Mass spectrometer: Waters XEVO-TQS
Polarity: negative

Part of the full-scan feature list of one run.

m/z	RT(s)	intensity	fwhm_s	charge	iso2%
218.115	211	4.5e6	16	-	-
217.923	211	3.3e6	18	-	-
218.179	211	3.1e6	32	-	-
218.243	211	3.0e6	8	-	-
217.795	211	2.5e6	16	-	-
135.847	211	1.8e6	97	-	-
125.604	211	1.8e6	24	-	-
217.859	211	1.6e6	29	-	-
284.374	211	1.6e6	16	-	-
136.872	211	1.6e6	16	-	-
157.103	211	1.5e6	42	-	-
125.540	211	1.2e6	18	-	-
157.167	211	1.1e6	32	-	-
165.810	213	8.6e6	11	-	-
164.337	213	3.9e6	11	-	-
127.845	213	3.8e6	16	-	-
127.973	213	3.8e6	8	-	-
128.037	213	3.4e6	8	-	-
122.018	213	3.3e6	11	-	-
116.769	213	2.6e6	53	-	-
117.153	213	2.5e6	92	-	-
265.233	213	1.1e6	45	-	-
121.378	216	1.2e7	11	-	-
120.482	216	1.1e7	11	-	-
166.002	216	9.6e6	11	-	-
165.938	216	9.4e6	11	-	-
166.066	216	8.7e6	11	-	-
166.130	216	8.4e6	11	-	-
165.746	216	8.2e6	13	-	-
165.874	216	7.8e6	13	-	-
166.194	216	7.4e6	11	-	-
165.490	216	6.9e6	11	-	-
165.618	216	6.3e6	11	-	-
166.258	216	5.5e6	13	-	-
165.682	216	5.4e6	11	-	-
165.554	216	5.3e6	11	-	-
120.418	216	4.8e6	11	-	-
166.322	216	4.4e6	11	-	-
121.954	216	3.6e6	11	-	-
121.826	216	3.1e6	11	-	-
